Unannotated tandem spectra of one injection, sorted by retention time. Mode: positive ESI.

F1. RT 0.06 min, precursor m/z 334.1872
idx	mz	RA [%]
1	97.0625	44
2	99.0673	20
3	101.0376	40
4	109.1247	31
5	111.0996	23
6	113.1210	33
7	115.1502	41
8	123.1257	19
9	149.1463	21
10	157.1687	17
11	167.1202	22
12	169.0905	29
13	171.0416	51
14	204.2441	14
15	257.2117	11
16	299.1079	24
17	316.2355	40
18	317.1822	100

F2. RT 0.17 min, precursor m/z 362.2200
idx	mz	RA [%]
1	97.0447	14
2	99.0856	16
3	101.1217	7
4	109.0888	5
5	113.0561	11
6	115.0690	5
7	123.1416	6
8	157.0842	6
9	169.1398	5
10	285.1450	6
11	295.1945	6
12	302.2043	8
13	303.1203	6
14	317.1400	5
15	319.0034	9
16	327.1851	20
17	344.1223	24
18	345.1823	100

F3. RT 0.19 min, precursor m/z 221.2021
idx	mz	RA [%]
1	109.1363	6
2	111.0246	7
3	113.0420	9
4	121.1353	3
5	123.1153	6
6	133.0632	8
7	139.0950	3
8	147.1808	3
9	151.1964	5
10	159.0790	4
11	165.1529	8
12	175.1857	40
13	177.1284	8
14	178.2203	3
15	179.1483	24
16	193.1574	12
17	203.0840	100
18	204.1347	2

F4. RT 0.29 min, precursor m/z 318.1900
idx	mz	RA [%]
1	95.0876	4
2	97.0482	10
3	99.0980	16
4	101.1064	7
5	109.0985	4
6	113.0646	6
7	115.1073	4
8	125.1497	3
9	143.0490	4
10	155.1261	4
11	157.0271	32
12	165.1174	4
13	169.1088	10
14	183.1581	4
15	243.1121	7
16	255.1099	3
17	283.0904	15
18	301.1459	100

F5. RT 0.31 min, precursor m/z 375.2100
idx	mz	RA [%]
1	213.0310	11
2	229.0362	17
3	255.1051	11
4	265.2312	11
5	271.1086	13
6	287.2851	16
7	291.1642	10
8	315.0686	33
9	317.0363	20
10	319.1242	25
11	329.1768	9
12	331.0581	28
13	333.3079	8
14	339.2622	12
15	347.1751	9
16	356.6850	12
17	357.2995	100
18	358.1752	63

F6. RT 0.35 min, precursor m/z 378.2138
idx	mz	RA [%]
1	99.1046	42
2	101.0831	17
3	111.0710	27
4	115.1128	29
5	123.1012	16
6	141.0787	30
7	142.1395	12
8	157.1099	55
9	248.1985	23
10	274.2349	11
11	293.1659	24
12	315.3242	16
13	318.2331	25
14	319.1534	12
15	333.1900	10
16	343.2481	23
17	360.1265	75
18	361.1117	100

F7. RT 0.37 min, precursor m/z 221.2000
idx	mz	RA [%]
1	113.1127	9
2	135.0815	4
3	139.0678	3
4	144.1179	2
5	145.0052	4
6	149.0414	2
7	151.1146	2
8	162.1686	4
9	163.2047	15
10	165.1212	12
11	175.1672	13
12	177.1736	15
13	179.1035	23
14	185.2375	3
15	189.0503	2
16	194.2005	2
17	203.1251	100
18	204.1215	11

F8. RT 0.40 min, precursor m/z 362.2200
idx	mz	RA [%]
1	97.1295	10
2	99.1265	19
3	113.1091	11
4	115.1258	8
5	121.1106	4
6	131.0736	4
7	153.1133	4
8	157.0830	10
9	275.1412	4
10	285.1859	5
11	295.3282	5
12	299.0781	5
13	302.3774	6
14	303.2216	4
15	327.2466	17
16	334.3120	5
17	344.2803	23
18	345.1660	100

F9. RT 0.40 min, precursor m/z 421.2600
idx	mz	RA [%]
1	123.0802	52
2	139.9353	42
3	166.1849	41
4	187.2057	53
5	200.0448	42
6	262.9123	45
7	333.1789	42
8	361.1636	100
9	363.0052	43

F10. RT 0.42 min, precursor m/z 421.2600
idx	mz	RA [%]
1	123.0986	9
2	219.2440	5
3	263.0899	8
4	267.1987	6
5	273.0371	6
6	301.1137	9
7	317.2672	5
8	321.2210	8
9	333.1123	15
10	335.0820	4
11	347.2108	9
12	361.1885	28
13	363.1080	16
14	375.2494	7
15	377.2290	11
16	385.2398	13
17	403.2366	100
18	404.2415	31

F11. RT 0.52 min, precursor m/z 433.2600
idx	mz	RA [%]
1	211.1775	13
2	269.1556	11
3	275.2112	15
4	289.3280	13
5	303.1877	13
6	315.2502	10
7	320.9893	24
8	322.9363	19
9	329.1631	10
10	345.2204	36
11	373.0553	23
12	375.2780	20
13	387.3445	10
14	388.8849	18
15	397.2970	18
16	398.3056	16
17	415.2436	100
18	416.2851	80

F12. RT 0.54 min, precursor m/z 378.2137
idx	mz	RA [%]
1	97.0648	100
2	99.0437	76
3	113.0600	64
4	129.9636	45
5	141.0914	66
6	155.1050	39
7	176.0264	47
8	228.0613	45
9	327.3842	38
10	340.9854	46
11	352.7744	48
12	360.2678	46

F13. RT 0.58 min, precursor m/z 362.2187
idx	mz	RA [%]
1	97.0629	16
2	99.0395	13
3	101.1020	5
4	111.0903	6
5	113.0397	11
6	115.1266	4
7	123.1510	6
8	157.0742	10
9	232.1477	6
10	295.2776	7
11	302.2372	9
12	303.1624	5
13	317.2625	5
14	320.1925	4
15	327.0913	13
16	344.1486	22
17	345.1886	100
18	362.2202	28

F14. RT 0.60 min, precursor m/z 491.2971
idx	mz	RA [%]
1	291.1840	10
2	301.2247	12
3	303.1140	11
4	361.2592	16
5	371.1526	21
6	403.1823	37
7	407.0251	11
8	415.2529	15
9	417.1450	37
10	431.1967	46
11	433.1031	34
12	435.2458	18
13	447.1021	17
14	449.2964	11
15	455.1839	28
16	456.2444	37
17	473.1642	100
18	474.2352	60

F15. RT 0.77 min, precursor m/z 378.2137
idx	mz	RA [%]
1	97.1328	12
2	99.0986	24
3	111.1272	9
4	113.1437	11
5	115.1109	16
6	123.1582	13
7	155.1522	8
8	157.1805	10
9	210.1400	7
10	248.1814	18
11	315.1371	7
12	318.3139	13
13	320.1664	8
14	342.3524	10
15	343.2319	9
16	360.2343	34
17	361.2442	35
18	378.2180	100

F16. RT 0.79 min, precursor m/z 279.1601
idx	mz	RA [%]
1	109.1380	5
2	123.1494	6
3	149.0147	15
4	151.1593	5
5	153.1955	5
6	191.2036	7
7	201.1712	7
8	203.0695	7
9	205.0661	91
10	219.2634	14
11	221.1694	14
12	233.2479	13
13	235.1931	7
14	237.2500	6
15	243.2127	13
16	251.2842	7
17	261.1385	100
18	279.1636	76

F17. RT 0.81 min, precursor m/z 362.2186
idx	mz	RA [%]
1	97.0488	10
2	99.1226	12
3	113.0929	9
4	123.0711	9
5	141.1045	6
6	143.1288	3
7	157.0494	9
8	168.9784	3
9	232.2221	4
10	243.1414	3
11	299.0737	3
12	302.2439	6
13	303.1129	4
14	317.2487	4
15	319.1350	4
16	327.2133	16
17	344.1330	26
18	345.1162	100

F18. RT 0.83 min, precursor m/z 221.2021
idx	mz	RA [%]
1	109.0686	2
2	113.1375	3
3	121.1542	1
4	125.1231	2
5	139.0943	1
6	147.1747	2
7	149.1687	1
8	151.1184	1
9	159.1848	1
10	161.2066	3
11	163.1764	7
12	165.2058	2
13	173.2137	3
14	177.1536	3
15	179.0390	7
16	203.0962	35
17	203.9910	3
18	221.2029	100

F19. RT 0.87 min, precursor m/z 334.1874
idx	mz	RA [%]
1	97.1061	44
2	101.0221	40
3	109.0243	21
4	111.0701	12
5	113.0491	39
6	115.0644	34
7	139.1621	10
8	141.0551	15
9	149.0506	25
10	155.1238	9
11	157.0970	21
12	167.0457	15
13	169.1109	30
14	171.1074	33
15	204.2218	13
16	299.1667	27
17	316.1088	35
18	317.2159	100

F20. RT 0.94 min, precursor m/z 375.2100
idx	mz	RA [%]
1	101.0711	7
2	189.0587	10
3	255.1463	10
4	261.0187	8
5	271.1540	7
6	276.9112	8
7	285.1667	8
8	287.2160	10
9	301.1578	17
10	315.1844	35
11	317.1523	22
12	319.1777	19
13	329.1925	13
14	331.1505	16
15	339.2606	10
16	340.2308	13
17	357.1375	100
18	358.2299	67

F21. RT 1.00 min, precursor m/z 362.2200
idx	mz	RA [%]
1	95.1315	5
2	97.0791	9
3	101.0593	9
4	111.1343	4
5	137.1209	3
6	139.0197	4
7	157.1466	11
8	231.2585	3
9	232.2491	3
10	285.2665	6
11	299.1335	6
12	302.2334	11
13	303.1707	7
14	316.3018	4
15	319.0951	4
16	327.2023	14
17	344.1889	20
18	345.2517	100

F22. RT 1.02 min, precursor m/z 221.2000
idx	mz	RA [%]
1	97.0690	2
2	119.0965	2
3	121.1051	6
4	127.0704	5
5	135.1354	2
6	137.0860	5
7	147.1822	7
8	159.1691	4
9	161.0219	17
10	163.0337	17
11	165.1375	6
12	175.1578	26
13	177.1674	8
14	179.1806	22
15	191.2194	2
16	193.1438	27
17	203.1840	100
18	204.0763	14

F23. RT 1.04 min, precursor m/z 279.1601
idx	mz	RA [%]
1	123.0384	6
2	137.1118	5
3	149.0172	15
4	151.1282	4
5	166.8787	5
6	177.2024	4
7	181.2124	4
8	203.1001	4
9	205.0630	100
10	219.0811	17
11	221.0586	14
12	223.1341	6
13	233.2308	8
14	235.1313	5
15	243.1680	18
16	251.1319	5
17	261.2658	83
18	262.1488	6

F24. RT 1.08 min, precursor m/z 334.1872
idx	mz	RA [%]
1	97.0586	34
2	99.0624	19
3	101.0533	30
4	111.1388	16
5	113.0767	29
6	115.0849	23
7	123.1140	16
8	131.1242	11
9	141.0559	10
10	149.0759	22
11	155.1360	13
12	167.0515	19
13	169.0888	19
14	171.1891	35
15	257.2009	13
16	299.1837	19
17	316.2325	33
18	317.1581	100

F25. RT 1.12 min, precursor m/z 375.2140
idx	mz	RA [%]
1	99.1272	13
2	179.1285	10
3	229.0603	11
4	233.1590	10
5	245.1919	10
6	261.3069	8
7	277.2641	9
8	287.1219	17
9	298.1109	9
10	313.2401	13
11	315.0354	30
12	317.1900	24
13	319.1966	16
14	329.2575	21
15	331.0942	21
16	340.2404	12
17	357.1128	100
18	358.1601	57

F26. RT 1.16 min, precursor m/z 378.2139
idx	mz	RA [%]
1	97.0650	49
2	99.0442	100
3	101.0599	55
4	115.0753	87
5	123.0811	77
6	131.0687	44
7	141.0915	52
8	152.1913	42
9	165.0091	42
10	168.0433	47
11	171.2208	42
12	220.8644	46
13	234.0446	49
14	262.1021	45
15	295.9652	44
16	336.0380	43
17	360.1144	65
18	375.0717	45

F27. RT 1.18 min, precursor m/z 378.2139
idx	mz	RA [%]
1	97.1309	11
2	99.0550	8
3	101.0314	8
4	111.0652	9
5	113.0446	11
6	115.1416	8
7	123.1025	10
8	157.1064	11
9	248.1158	8
10	297.2065	6
11	304.1056	6
12	315.1272	6
13	318.0318	8
14	333.3204	5
15	343.1596	19
16	360.0732	42
17	361.1411	56
18	378.2137	100

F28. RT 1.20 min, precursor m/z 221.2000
idx	mz	RA [%]
1	121.0672	3
2	123.1614	8
3	125.0652	10
4	145.0720	3
5	147.1156	4
6	151.1466	3
7	159.1164	5
8	161.1862	30
9	162.1488	3
10	163.1479	19
11	165.0300	4
12	175.1811	31
13	177.2307	5
14	179.1316	21
15	189.2401	4
16	193.1963	6
17	203.1164	100
18	204.0467	4

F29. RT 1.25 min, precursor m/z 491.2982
idx	mz	RA [%]
1	123.1341	15
2	181.2084	15
3	269.1308	13
4	301.2536	17
5	361.3035	24
6	371.0500	21
7	393.0434	16
8	403.1715	46
9	417.2556	14
10	429.5165	13
11	431.2297	36
12	433.2753	34
13	447.1446	34
14	455.2511	21
15	456.2884	17
16	472.6717	19
17	473.2844	100
18	474.1603	47

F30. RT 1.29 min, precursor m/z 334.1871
idx	mz	RA [%]
1	99.1018	20
2	101.0426	34
3	109.0969	25
4	113.1266	29
5	115.0560	34
6	123.0789	14
7	127.0102	11
8	149.0454	28
9	157.0740	21
10	167.1364	26
11	169.1519	29
12	171.1486	40
13	204.1893	11
14	257.1140	18
15	271.1828	11
16	299.2270	25
17	316.2562	27
18	317.1337	100

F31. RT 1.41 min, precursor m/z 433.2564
idx	mz	RA [%]
1	127.1419	12
2	141.1441	14
3	210.9241	9
4	213.0912	10
5	275.2337	9
6	313.1738	17
7	321.0431	27
8	322.9259	14
9	345.3438	12
10	359.1488	13
11	373.2330	33
12	375.0656	11
13	387.3727	9
14	389.0584	21
15	397.2599	22
16	398.2090	17
17	415.2393	100
18	416.2127	90

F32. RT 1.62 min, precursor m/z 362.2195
idx	mz	RA [%]
1	97.1363	12
2	99.0827	17
3	101.0862	5
4	111.0964	4
5	113.0253	9
6	115.0704	5
7	141.0694	5
8	157.0019	8
9	191.1666	5
10	232.2088	4
11	285.1635	4
12	302.0230	7
13	305.0420	5
14	316.2959	4
15	317.2593	6
16	327.0162	17
17	344.1379	19
18	345.1740	100

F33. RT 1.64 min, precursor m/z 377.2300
idx	mz	RA [%]
1	165.1999	6
2	177.1529	9
3	237.2701	8
4	247.1336	6
5	263.2534	10
6	289.1627	10
7	295.1208	8
8	303.2316	6
9	317.0602	41
10	319.1700	13
11	331.2158	20
12	333.1329	19
13	335.2315	10
14	341.2311	14
15	342.2086	11
16	349.2306	12
17	359.2847	100
18	360.3113	31

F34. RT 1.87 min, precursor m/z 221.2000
idx	mz	RA [%]
1	111.1346	6
2	113.1461	6
3	125.1438	7
4	133.1666	8
5	135.1388	6
6	137.1833	5
7	151.1081	6
8	161.1048	23
9	163.1730	17
10	164.1775	5
11	165.1549	7
12	175.2113	42
13	177.2261	7
14	179.0828	18
15	185.0651	7
16	193.2002	14
17	203.0977	100
18	204.1429	10

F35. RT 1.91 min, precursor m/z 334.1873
idx	mz	RA [%]
1	97.0973	48
2	101.1397	47
3	109.1002	22
4	111.0020	24
5	113.0327	36
6	115.0290	29
7	123.1180	14
8	125.0979	15
9	131.1151	12
10	149.0607	22
11	157.0633	17
12	167.0201	27
13	169.1097	28
14	171.2104	39
15	257.1484	13
16	274.1245	15
17	299.0834	33
18	317.1098	100

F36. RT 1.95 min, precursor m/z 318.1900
idx	mz	RA [%]
1	97.0742	10
2	99.0361	17
3	101.0759	6
4	109.1452	5
5	113.1096	5
6	115.1009	6
7	123.0296	3
8	125.1618	4
9	127.0507	4
10	155.1032	3
11	157.0981	27
12	165.1179	4
13	169.0793	10
14	243.1894	5
15	273.2065	4
16	283.1517	9
17	300.2486	10
18	301.1518	100

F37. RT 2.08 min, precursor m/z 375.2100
idx	mz	RA [%]
1	227.1748	8
2	231.2113	7
3	255.2243	13
4	273.2550	8
5	275.2042	8
6	277.0647	8
7	300.9321	6
8	315.1211	21
9	316.0895	7
10	317.1960	11
11	319.1767	21
12	329.3484	7
13	330.9232	11
14	339.3863	7
15	340.2779	13
16	347.3524	8
17	357.1756	100
18	358.2171	48

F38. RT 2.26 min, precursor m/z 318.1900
idx	mz	RA [%]
1	97.1129	12
2	99.0680	13
3	133.1318	11
4	157.0907	19
5	177.1669	15
6	199.1829	16
7	221.2094	35
8	243.2051	21
9	261.0299	13
10	265.1158	7
11	271.2381	10
12	272.2091	13
13	274.2662	8
14	283.1196	15
15	296.1675	8
16	299.1873	19
17	300.1683	51
18	301.1768	100

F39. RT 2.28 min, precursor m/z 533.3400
idx	mz	RA [%]
1	114.0799	2
2	338.0277	5
3	413.1052	3
4	420.2366	1
5	433.2950	3
6	434.9738	3
7	473.3332	1
8	475.0753	2
9	480.9213	1
10	486.3391	2
11	497.2880	2
12	498.1824	2
13	501.1545	3
14	515.3349	12
15	516.4009	11
16	524.9188	100
17	526.1097	1

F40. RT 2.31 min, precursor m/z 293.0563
idx	mz	RA [%]
1	197.0602	39
2	215.0722	95
3	229.1060	1
4	243.0310	13
5	261.0270	100
6	275.0658	60

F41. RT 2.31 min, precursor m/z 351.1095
idx	mz	RA [%]
1	141.0742	11
2	171.1936	20
3	210.2698	56
4	211.1255	28
5	218.1134	33
6	250.1822	12
7	291.0317	15
8	293.1448	51
9	304.3241	9
10	305.3262	18
11	308.3298	10
12	309.1810	18
13	315.2601	15
14	319.1861	14
15	331.7016	16
16	332.3634	60
17	333.2926	100
18	334.1404	12

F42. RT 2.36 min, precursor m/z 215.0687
idx	mz	RA [%]
1	71.0788	5
2	83.0657	18
3	97.0550	9
4	101.0643	24
5	119.0377	100
6	137.0943	3
7	165.0291	13
8	183.1255	3
9	185.0804	3
10	197.1243	5

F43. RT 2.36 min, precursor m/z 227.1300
idx	mz	RA [%]
1	100.1124	2
2	114.0666	100
3	121.1009	1
4	123.0805	3
5	125.0718	2
6	125.0967	3
7	127.0159	10
8	141.1269	1
9	149.0967	1
10	157.0615	2
11	167.0549	5
12	169.0863	2
13	171.1020	3
14	181.1240	1
15	191.1075	1
16	195.0968	2
17	209.1293	5
18	227.1289	24

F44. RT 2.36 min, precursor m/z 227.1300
idx	mz	RA [%]
1	114.0296	100
2	165.1583	1
3	167.1884	3
4	169.1171	8
5	171.1967	1
6	181.1633	2
7	191.1977	3
8	195.1537	1
9	209.1588	11
10	210.1154	2

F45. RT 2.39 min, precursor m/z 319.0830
idx	mz	RA [%]
1	99.0609	6
2	155.1169	7
3	157.1913	10
4	193.1834	9
5	221.2423	13
6	241.1696	18
7	259.0922	31
8	261.1756	7
9	272.3075	8
10	273.1724	10
11	276.2412	16
12	277.0317	13
13	283.1643	19
14	287.1470	21
15	291.1406	5
16	300.2186	20
17	301.1638	100
18	302.1115	76

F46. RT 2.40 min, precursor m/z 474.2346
idx	mz	RA [%]
1	123.1440	6
2	159.1104	3
3	176.1204	2
4	216.1459	90
5	220.0356	3
6	242.2770	2
7	255.2446	2
8	260.1415	100
9	286.1875	2
10	298.1939	7
11	299.1230	1
12	342.2183	8
13	361.2241	2
14	439.1562	3
15	456.3735	3
16	457.2980	10
17	464.9959	3
18	465.8525	3

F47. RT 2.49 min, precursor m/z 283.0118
idx	mz	RA [%]
1	89.0736	69
2	133.1237	94
3	177.1264	100
4	195.1573	12
5	221.0982	14
6	223.1514	19
7	239.1525	13
8	265.1735	30

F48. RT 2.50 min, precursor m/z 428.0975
idx	mz	RA [%]
1	178.9816	3
2	181.1476	7
3	225.9777	3
4	255.1445	3
5	295.1693	7
6	313.1270	2
7	315.0486	100
8	316.2244	5
9	316.8592	3
10	345.9355	5
11	353.2715	3
12	367.3131	3
13	368.2101	5
14	369.2721	4
15	396.1213	2
16	410.2761	4
17	411.2603	11
18	419.7794	2

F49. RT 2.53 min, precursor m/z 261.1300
idx	mz	RA [%]
1	144.1398	2
2	165.0592	4
3	183.0168	100
4	183.7818	2
5	201.1633	1
6	225.1679	7
7	228.9524	95
8	243.1042	3

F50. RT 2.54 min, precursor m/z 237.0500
idx	mz	RA [%]
1	104.0695	2
2	107.1185	1
3	119.0640	2
4	123.0314	2
5	163.1324	4
6	173.0478	2
7	176.1080	1
8	177.0571	2
9	179.2262	2
10	181.1693	1
11	191.0898	1
12	201.2116	1
13	205.0405	22
14	209.1786	1
15	218.1842	2
16	219.1251	16
17	220.1767	1
18	237.0485	100

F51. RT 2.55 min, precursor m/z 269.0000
idx	mz	RA [%]
1	104.9927	100
2	182.0585	6
3	186.9964	32
4	193.1320	4
5	210.0536	14

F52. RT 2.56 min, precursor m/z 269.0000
idx	mz	RA [%]
1	104.9868	3
2	181.1165	1
3	186.9914	100
4	193.1112	1
5	210.0592	15
6	251.1342	2

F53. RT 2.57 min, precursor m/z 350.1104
idx	mz	RA [%]
1	136.0626	17
2	171.1830	2
3	207.0875	3
4	210.1531	12
5	211.1596	2
6	218.2534	2
7	237.0677	100
8	318.2679	2
9	331.3440	3
10	332.2601	5

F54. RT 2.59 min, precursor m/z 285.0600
idx	mz	RA [%]
1	104.9926	84
2	174.1496	12
3	183.0503	1
4	196.1317	3
5	197.0795	2
6	211.0957	1
7	225.0368	100
8	225.0839	1
9	225.0914	2
10	226.0294	2
11	253.1196	1

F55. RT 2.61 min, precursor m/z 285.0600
idx	mz	RA [%]
1	104.9885	28
2	197.1587	2
3	202.9834	3
4	225.0461	100
5	226.0830	1
6	227.0448	2
7	241.0301	1
8	253.1714	1
9	267.1752	2

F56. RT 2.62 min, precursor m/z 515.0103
idx	mz	RA [%]
1	104.9926	34
2	186.9963	100
3	268.9998	52

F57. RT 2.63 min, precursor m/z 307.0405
idx	mz	RA [%]
1	164.1058	2
2	225.0244	100
3	289.1415	2

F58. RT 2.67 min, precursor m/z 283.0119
idx	mz	RA [%]
1	89.1006	42
2	123.0760	3
3	133.0884	90
4	167.1146	4
5	177.1070	100
6	179.2151	4
7	195.1338	18
8	201.1714	6
9	208.1775	11
10	209.1493	16
11	212.1345	5
12	221.1595	8
13	223.1602	33
14	237.2004	3
15	239.2327	11
16	251.2277	15
17	265.2089	40
18	266.2421	7

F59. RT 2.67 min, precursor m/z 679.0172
idx	mz	RA [%]
1	104.9925	11
2	186.9962	47
3	268.9996	100
4	351.0032	1

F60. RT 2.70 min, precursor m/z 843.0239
idx	mz	RA [%]
1	514.9965	15
2	596.9963	4
3	677.2827	1
4	678.9964	100
5	759.6609	1
6	761.0267	36

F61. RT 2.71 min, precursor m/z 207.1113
idx	mz	RA [%]
1	101.1387	6
2	116.9727	9
3	121.0814	3
4	125.1550	4
5	131.0659	7
6	133.1035	14
7	135.0358	11
8	151.1252	4
9	161.0381	10
10	164.2085	10
11	165.1523	17
12	166.0931	5
13	175.0589	11
14	189.1533	100
15	190.0148	3

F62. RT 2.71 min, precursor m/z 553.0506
idx	mz	RA [%]
1	104.9926	58
2	128.9539	1
3	186.9962	81
4	225.0368	100
5	268.9998	6
6	307.0402	97
7	389.0443	1

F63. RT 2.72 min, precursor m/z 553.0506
idx	mz	RA [%]
1	187.0008	12
2	268.9854	100
3	307.0569	6
4	388.4630	7
5	389.0822	80
6	469.5578	1
7	471.0302	61
8	471.6584	1
9	493.3446	2
10	535.3102	1

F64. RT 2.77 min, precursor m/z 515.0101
idx	mz	RA [%]
1	104.9926	33
2	186.9962	100
3	268.9997	48

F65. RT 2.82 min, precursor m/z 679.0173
idx	mz	RA [%]
1	104.9925	12
2	128.9539	9
3	186.9962	50
4	268.9997	100
5	292.9613	2
6	351.0064	2
7	351.2498	2
8	525.1447	2
9	599.3929	2

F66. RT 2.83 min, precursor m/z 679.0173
idx	mz	RA [%]
1	433.0279	1
2	513.3885	2
3	514.9783	100
4	515.8546	1
5	591.5057	1
6	593.0363	2
7	595.3304	2
8	596.9769	30
9	599.3859	1
10	619.3661	3
11	635.0836	2
12	638.3027	2
13	641.1440	1
14	647.4225	1
15	649.0454	1
16	660.8036	1
17	661.4648	4
18	662.5647	2

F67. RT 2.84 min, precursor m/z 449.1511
idx	mz	RA [%]
1	128.9538	1
2	147.1177	1
3	163.0161	1
4	260.9934	8
5	337.0252	54
6	367.1865	2
7	393.0880	100
8	449.1468	11

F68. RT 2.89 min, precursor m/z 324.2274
idx	mz	RA [%]
1	174.2264	1
2	249.2032	100
3	250.2237	1
4	264.2495	2
5	265.2056	2
6	266.3229	1
7	282.3349	1
8	288.2509	2
9	289.1696	1
10	292.1518	3
11	306.1361	9
12	307.1971	5

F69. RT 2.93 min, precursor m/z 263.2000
idx	mz	RA [%]
1	130.1165	50
2	174.1953	100
3	227.1358	1
4	245.1516	4

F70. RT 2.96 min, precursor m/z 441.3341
idx	mz	RA [%]
1	102.0778	22
2	123.1359	1
3	128.1042	2
4	140.1318	18
5	184.1807	56
6	202.1344	1
7	258.1716	10
8	301.2279	11
9	302.1974	12
10	311.0492	1
11	312.7453	2
12	341.2423	100
13	343.2585	1
14	353.1914	1
15	380.2917	3
16	381.2072	2
17	383.1238	1
18	423.1433	5

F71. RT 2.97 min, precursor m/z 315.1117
idx	mz	RA [%]
1	133.1656	9
2	165.0665	13
3	187.0940	15
4	209.0641	15
5	217.1837	19
6	226.2107	8
7	227.2595	11
8	255.1562	35
9	256.0532	6
10	257.1572	11
11	269.1653	21
12	271.1435	7
13	273.2028	16
14	279.1736	11
15	283.0701	72
16	287.2719	14
17	297.1697	100
18	298.1693	11

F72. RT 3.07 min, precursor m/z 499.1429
idx	mz	RA [%]
1	189.0320	14
2	198.9932	12
3	213.0090	20
4	245.0950	20
5	331.0875	5
6	387.0178	29
7	387.1516	2
8	443.0808	100
9	499.1432	12

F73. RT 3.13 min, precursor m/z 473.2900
idx	mz	RA [%]
1	102.0627	8
2	123.0888	1
3	125.1543	2
4	184.1323	7
5	302.1571	9
6	326.1833	1
7	333.1641	13
8	373.1933	78
9	374.0680	1
10	413.1651	1
11	417.2216	5
12	426.2892	20
13	455.2770	3
14	473.2870	100

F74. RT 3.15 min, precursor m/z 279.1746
idx	mz	RA [%]
1	146.0285	100
2	149.0110	2
3	174.1491	33
4	204.9960	9
5	219.1736	1
6	261.1478	6

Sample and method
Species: Homo sapiens
MS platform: LTQ Velos ETD
Material: cerebrospinal fluid
Clinical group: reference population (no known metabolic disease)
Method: lipidomics LC-MS/MS positive mode
Dataset: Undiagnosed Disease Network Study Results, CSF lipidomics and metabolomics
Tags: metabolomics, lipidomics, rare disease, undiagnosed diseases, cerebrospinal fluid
